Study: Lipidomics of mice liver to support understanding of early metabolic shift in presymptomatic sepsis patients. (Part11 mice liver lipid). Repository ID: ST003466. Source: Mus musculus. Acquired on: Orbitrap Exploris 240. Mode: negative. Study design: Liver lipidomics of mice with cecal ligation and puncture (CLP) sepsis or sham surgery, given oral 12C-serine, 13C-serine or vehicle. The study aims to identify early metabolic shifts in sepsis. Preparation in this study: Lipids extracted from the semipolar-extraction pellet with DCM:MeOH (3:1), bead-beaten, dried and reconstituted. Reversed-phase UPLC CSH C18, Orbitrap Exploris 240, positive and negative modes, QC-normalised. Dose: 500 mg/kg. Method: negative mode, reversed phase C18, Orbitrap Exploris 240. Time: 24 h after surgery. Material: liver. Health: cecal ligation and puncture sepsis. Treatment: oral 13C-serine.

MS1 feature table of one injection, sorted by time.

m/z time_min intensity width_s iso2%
706.760 0.78 6.5e4 8 -
390.873 0.78 6.4e4 9 -
622.856 0.78 6.0e4 19 -
367.918 0.79 1.9e5 5 -
234.761 0.79 1.1e5 18 -
409.930 0.82 1.4e5 3 -
232.764 0.82 1.2e5 18 -
411.927 0.82 1.0e5 3 -
419.958 0.82 9.1e4 7 -
415.086 0.82 8.8e4 2 -
399.901 0.82 7.5e4 2 -
568.268 0.84 6.9e4 3 -
459.040 0.85 1.3e5 9 -
325.996 0.85 9.7e4 3 -
461.000 0.85 8.5e4 3 -
367.065 0.85 6.2e4 4 -
619.289 0.86 1.0e5 3 -
311.169 0.88 2.5e5 7 -
473.054 0.88 1.8e5 3 -
497.034 0.88 1.7e5 3 -
297.047 0.88 1.0e5 6 -
445.059 0.88 8.9e4 3 -
430.860 0.88 8.3e4 12 -
451.967 0.88 8.1e4 4 -
479.030 0.89 2.6e5 3 -
396.001 0.89 1.7e5 3 -
432.221 0.89 1.3e5 3 -
313.078 0.89 1.3e5 3 -
497.954 0.89 1.2e5 3 -
441.937 0.89 1.2e5 3 -
401.052 0.89 1.2e5 3 -
470.978 0.89 1.2e5 3 -
442.024 0.89 1.0e5 3 -
403.048 0.89 9.8e4 3 -
445.977 0.89 9.8e4 3 -
421.226 0.89 9.7e4 3 -
460.950 0.89 9.4e4 3 -
462.946 0.89 7.0e4 3 -
514.832 0.89 5.9e4 12 -
433.042 0.90 7.6e4 4 -
305.927 0.90 6.6e4 26 -
586.315 0.90 6.0e4 3 -
410.898 0.90 5.9e4 73 -
423.927 0.92 2.4e5 3 -
443.985 0.92 1.9e5 3 -
425.924 0.92 1.5e5 3 -
387.037 0.92 7.6e4 3 -
210.012 0.92 7.6e4 3 -
465.014 0.92 6.9e4 3 -
562.315 0.95 9.1e4 4 -
437.943 0.96 2.8e5 4 74
475.035 0.96 8.8e4 3 -
401.052 0.96 8.7e4 4 -
396.000 0.96 7.5e4 4 -
225.025 0.96 7.5e4 4 -
441.938 0.96 6.1e4 4 -
602.302 0.98 1.3e5 3 -
501.099 0.98 7.9e4 4 -
742.288 1.00 3.3e5 3 -
680.318 1.00 3.0e5 4 -
810.275 1.00 1.6e5 3 -
664.292 1.00 9.8e4 3 -
748.304 1.00 9.8e4 3 -
552.310 1.00 8.7e4 4 -
872.246 1.00 8.7e4 3 -
878.263 1.00 7.8e4 3 -
728.300 1.00 7.6e4 3 -
940.232 1.00 7.0e4 3 -
313.078 1.02 1.3e5 3 -
507.975 1.02 7.9e4 3 -
217.866 1.02 7.7e4 35 -
790.209 1.03 1.0e5 3 -
660.253 1.03 1.0e5 3 -
622.245 1.03 9.2e4 3 -
784.193 1.03 8.9e4 3 -
592.265 1.04 3.3e5 3 16
722.223 1.04 2.1e5 3 -
718.288 1.04 1.6e5 3 -
656.318 1.04 1.6e5 3 -
295.228 1.04 9.6e4 4 -
786.276 1.04 9.5e4 3 -
212.911 1.04 8.6e4 14 -
274.960 1.04 7.8e4 13 -
389.076 1.05 2.3e5 3 -
435.082 1.05 1.2e5 3 -
762.275 1.06 1.7e5 3 -
306.937 1.06 1.7e5 13 -
538.315 1.06 1.6e5 4 -
425.053 1.06 7.2e4 3 -
543.224 1.06 6.9e4 7 -
246.965 1.06 6.8e4 10 -
632.318 1.07 3.5e5 3 -
373.045 1.07 3.0e5 3 -
553.049 1.07 2.8e5 3 -
507.939 1.07 2.4e5 3 -
203.087 1.07 2.3e5 5 -
547.073 1.07 1.9e5 3 -
571.973 1.07 1.8e5 3 42
552.273 1.07 1.6e5 3 -
554.302 1.07 1.4e5 3 -
504.309 1.07 1.2e5 3 -
201.071 1.07 1.2e5 9 -
582.002 1.07 1.2e5 3 -
203.074 1.07 1.1e5 5 -
203.082 1.07 1.1e5 5 -
477.068 1.07 1.1e5 3 -
616.293 1.07 1.0e5 3 -
519.995 1.07 9.6e4 3 -
571.054 1.07 9.4e4 3 -
509.936 1.07 8.5e4 3 -
824.246 1.07 8.1e4 4 -
517.968 1.07 7.8e4 2 -
830.262 1.07 7.8e4 3 -
544.997 1.07 7.7e4 3 -
470.019 1.07 7.1e4 3 -
892.232 1.07 6.0e4 4 -
678.310 1.07 5.7e4 3 -
630.236 1.08 2.3e5 3 -
616.248 1.08 6.2e4 3 -
450.262 1.10 7.1e4 5 -
535.019 1.11 8.4e4 5 -
606.236 1.12 8.4e4 3 -
544.266 1.12 5.9e4 3 -
528.273 1.13 1.8e5 3 -
609.038 1.16 6.3e4 7 -
590.346 1.17 2.0e5 3 -
207.837 1.21 1.3e5 15 -
502.294 1.23 8.3e4 3 -
549.053 1.24 8.0e4 3 -
507.975 1.26 1.4e5 3 62
283.031 1.26 1.1e5 3 -
497.946 1.26 7.5e4 3 86
473.283 1.28 1.3e5 4 -
205.840 1.30 1.3e5 14 -
508.817 1.30 6.4e4 13 -
511.962 1.31 5.9e4 5 -
489.259 1.32 9.4e4 3 -
567.350 1.33 3.3e5 4 -
696.302 1.33 6.6e4 5 -
504.135 1.33 6.4e4 21 -
533.059 1.34 3.1e5 3 -
1035.663 1.34 3.0e5 3 -
297.047 1.34 2.9e5 4 -
203.087 1.34 2.8e5 4 -
204.974 1.34 2.8e5 23 -
592.293 1.34 2.8e5 4 -
521.990 1.34 2.6e5 5 49
228.960 1.34 2.6e5 44 -
806.262 1.34 2.1e5 4 -
563.069 1.34 2.0e5 3 42
656.299 1.34 2.0e5 4 -
532.019 1.34 1.9e5 3 -
654.310 1.34 1.5e5 4 -
203.074 1.34 1.5e5 3 -
624.292 1.34 1.4e5 4 -
660.258 1.34 1.3e5 4 -
598.289 1.34 1.2e5 4 -
201.071 1.34 1.2e5 5 -
676.245 1.34 1.1e5 4 -
744.229 1.34 1.0e5 3 -
724.288 1.34 1.0e5 3 -
465.247 1.34 1.0e5 8 -
436.060 1.34 9.1e4 3 -
952.188 1.34 8.3e4 4 -
1103.651 1.34 8.3e4 3 -
688.262 1.34 7.8e4 2 -
246.965 1.34 7.5e4 13 -
212.946 1.34 7.3e4 23 -
890.217 1.34 7.2e4 3 -
690.258 1.34 7.0e4 3 -
812.217 1.34 6.0e4 3 -
530.301 1.35 3.1e5 4 32
676.305 1.35 2.4e5 4 -
254.957 1.35 2.2e5 9 -
800.246 1.35 2.1e5 4 -
252.997 1.35 2.0e5 17 -
868.233 1.35 1.8e5 4 -
728.246 1.35 1.4e5 4 43
557.320 1.35 1.2e5 4 -
754.246 1.35 1.1e5 4 -
257.955 1.35 9.6e4 7 -
231.932 1.35 9.2e4 35 -
822.232 1.35 9.1e4 3 -
786.257 1.35 8.0e4 4 -
685.254 1.35 7.9e4 3 -
874.246 1.35 6.7e4 3 -
884.203 1.35 6.7e4 3 -
258.952 1.35 6.5e4 15 -
744.291 1.35 6.2e4 3 -
692.277 1.35 5.8e4 3 -
225.002 1.35 5.8e4 4 -
936.219 1.35 5.8e4 4 -
271.007 1.36 1.5e5 12 -
313.054 1.36 8.9e4 73 -
211.949 1.36 8.8e4 7 -
295.043 1.36 7.5e4 9 -
298.047 1.36 6.4e4 5 -
543.224 1.36 6.0e4 9 -
324.942 1.36 5.8e4 6 -
274.960 1.37 7.7e4 9 -
203.978 1.37 6.2e4 18 -
493.133 1.38 9.3e4 3 -
650.223 1.40 2.7e5 4 -
647.990 1.40 2.3e5 3 28
550.245 1.40 1.1e5 3 -
734.176 1.40 9.2e4 3 -
703.348 1.40 8.8e4 4 -
802.164 1.40 8.4e4 3 -
572.384 1.40 8.2e4 4 -
641.378 1.40 7.6e4 4 -
621.092 1.42 3.5e5 3 29
645.992 1.42 3.2e5 3 -
568.247 1.42 2.9e5 3 -
977.150 1.42 2.7e5 2 -
993.202 1.42 2.7e5 3 70
549.090 1.42 2.6e5 3 71
645.072 1.42 2.6e5 3 38
646.992 1.42 2.2e5 3 -
593.097 1.42 2.1e5 3 37
976.151 1.42 2.0e5 2 -
588.253 1.42 1.9e5 3 -
497.092 1.42 1.9e5 3 -
666.189 1.42 1.7e5 4 -
656.020 1.42 1.6e5 3 -
594.013 1.42 1.4e5 3 -
373.045 1.42 1.3e5 4 -
608.987 1.42 1.3e5 4 68
669.114 1.42 1.2e5 3 -
634.333 1.42 1.2e5 4 -
733.046 1.42 1.2e5 3 -
620.094 1.42 1.1e5 3 -
657.022 1.42 1.1e5 3 -
619.016 1.42 1.1e5 4 -
1013.127 1.42 1.1e5 2 -
224.028 1.42 1.0e5 4 -
225.025 1.42 9.7e4 3 -
718.208 1.42 8.9e4 4 -
499.090 1.42 8.4e4 3 -
583.985 1.42 8.2e4 4 -
510.236 1.42 8.1e4 4 -
544.038 1.42 7.0e4 2 -
634.197 1.42 6.5e4 3 -
572.205 1.42 6.1e4 3 -
260.932 1.42 5.9e4 12 -
604.221 1.42 5.8e4 4 -
696.303 1.43 1.3e5 3 -
590.064 1.43 1.1e5 3 -
240.059 1.43 1.1e5 4 -
787.319 1.43 5.9e4 4 -
485.338 1.47 2.6e5 3 -
524.299 1.48 3.0e5 4 15
678.978 1.48 1.7e5 3 -
594.263 1.48 8.1e4 4 -
527.309 1.48 7.6e4 3 -
608.252 1.49 2.1e5 4 -
546.281 1.49 2.0e5 4 -
676.239 1.49 1.1e5 4 -
614.269 1.49 6.0e4 4 -
426.103 1.50 2.4e5 3 -
563.033 1.50 2.1e5 4 26
464.077 1.50 1.4e5 3 -
428.100 1.50 1.3e5 3 -
462.080 1.50 1.3e5 3 -
417.207 1.50 1.1e5 3 -
489.209 1.50 6.2e4 3 -
592.362 1.51 6.2e4 4 -
232.764 1.58 1.1e5 30 -
554.346 1.59 1.4e5 5 -
504.310 1.59 6.5e4 4 -
436.283 1.61 1.0e5 4 -
219.175 1.65 1.8e5 4 -
466.294 1.67 1.6e5 4 -
683.057 1.67 6.8e4 4 50
234.761 1.72 7.2e4 32 -
209.834 1.73 6.9e4 54 -
694.430 1.73 6.8e4 6 -
229.921 1.73 5.9e4 30 -
491.998 1.79 8.0e4 4 -
481.969 1.79 6.7e4 3 -
445.079 1.80 1.6e5 3 -
440.027 1.80 6.8e4 3 -
483.967 1.80 6.2e4 3 -
563.069 1.81 7.8e4 3 -
207.837 1.82 2.2e5 24 -
205.840 1.82 1.9e5 33 -
215.868 1.82 1.4e5 35 -
255.822 1.82 1.1e5 34 -
228.846 1.82 6.5e4 4 -
502.137 1.89 8.4e4 7 -
261.892 1.89 7.9e4 42 -
558.333 1.90 2.2e5 4 31
704.337 1.90 1.6e5 5 -
620.324 1.90 1.5e5 5 -
828.277 1.90 1.2e5 5 -
229.874 1.90 9.2e4 7 -
756.278 1.90 7.5e4 3 -
222.985 1.90 6.8e4 13 -
964.250 1.90 6.0e4 3 -
366.911 1.90 6.0e4 6 -
246.965 1.90 5.8e4 6 -
766.307 1.91 2.8e5 5 10
221.842 1.91 2.4e5 72 -
508.341 1.91 1.6e5 4 -
834.294 1.91 1.4e5 4 -
684.331 1.91 1.3e5 4 -
896.264 1.91 1.1e5 5 -
626.320 1.91 8.7e4 5 -
585.352 1.91 8.7e4 4 -
1091.725 1.91 8.3e4 4 -
652.323 1.91 7.1e4 5 -
704.276 1.91 7.0e4 4 -
902.280 1.91 6.5e4 5 -
324.942 1.91 6.3e4 9 -
782.277 1.91 6.1e4 5 -
274.960 1.92 6.6e4 7 -
257.819 1.94 1.0e5 42 -
491.204 1.97 1.8e5 3 -
577.085 1.97 1.2e5 8 -
594.378 1.98 1.5e5 4 -
719.091 1.99 2.9e5 3 44
623.109 1.99 2.4e5 4 -
683.005 1.99 2.2e5 3 -
1162.164 1.99 1.8e5 3 -
697.974 1.99 1.2e5 3 -
685.004 1.99 1.1e5 4 -
565.284 1.99 8.6e4 6 -
693.034 1.99 8.1e4 4 -
230.766 1.99 7.1e4 12 -
318.851 1.99 6.7e4 6 -
721.012 2.00 3.4e5 3 -
240.059 2.00 3.1e5 4 -
695.109 2.00 3.1e5 4 -
720.010 2.00 3.1e5 5 -
625.105 2.00 3.0e5 3 -
667.115 2.00 2.7e5 3 36
722.008 2.00 2.6e5 4 -
1124.187 2.00 2.5e5 3 108
201.071 2.00 2.5e5 3 -
696.111 2.00 2.4e5 3 -
694.222 2.00 2.4e5 4 -
203.074 2.00 1.7e5 4 -
624.109 2.00 1.6e5 4 -
1161.163 2.00 1.3e5 3 -
668.032 2.00 1.3e5 4 -
731.040 2.00 1.3e5 3 -
808.210 2.00 1.1e5 3 -
465.247 2.00 1.0e5 11 -
662.229 2.00 1.0e5 3 -
227.495 2.00 8.8e4 3 -
937.376 2.00 6.8e4 3 -
740.225 2.00 6.7e4 4 -
693.136 2.00 6.6e4 3 -
241.056 2.01 2.9e5 4 -
616.284 2.01 2.6e5 4 -
224.027 2.01 2.4e5 3 -
961.624 2.01 2.0e5 3 -
578.276 2.01 1.8e5 4 -
297.047 2.01 1.7e5 4 -
730.040 2.01 1.6e5 3 -
225.025 2.01 1.6e5 4 -
538.268 2.01 1.6e5 4 -
746.241 2.01 1.5e5 4 -
762.209 2.01 1.3e5 5 -
575.107 2.01 1.3e5 3 -
954.263 2.01 1.1e5 3 -
343.994 2.01 1.1e5 6 -
684.209 2.01 1.1e5 4 -
983.609 2.01 1.1e5 3 -
607.138 2.01 1.1e5 3 -
561.132 2.01 1.0e5 4 -
743.134 2.01 1.0e5 4 -
564.270 2.01 1.0e5 4 -
594.290 2.01 9.7e4 3 -
600.235 2.01 7.8e4 5 -
814.225 2.01 7.5e4 3 -
582.239 2.01 6.9e4 5 -
666.118 2.01 6.0e4 4 -
461.212 2.02 3.0e5 3 -
587.148 2.02 1.9e5 3 -
465.095 2.02 1.1e5 3 -
600.260 2.02 9.1e4 4 -
503.259 2.02 7.8e4 3 -
492.069 2.02 6.2e4 7 -
488.074 2.03 3.0e5 4 99
457.191 2.03 2.7e5 3 -
283.243 2.03 2.5e5 3 -
446.132 2.03 2.0e5 4 -
498.103 2.03 2.0e5 3 55
463.097 2.03 1.4e5 3 -
525.178 2.03 1.4e5 3 -
472.155 2.03 1.1e5 3 -
581.236 2.03 9.4e4 3 -
775.477 2.03 9.3e4 3 -
632.254 2.03 8.1e4 3 -
469.139 2.03 7.6e4 3 -
785.094 2.03 6.9e4 3 -
533.215 2.03 6.6e4 3 -
464.163 2.04 1.9e5 3 -
417.244 2.04 1.4e5 3 -
889.370 2.04 7.8e4 3 -
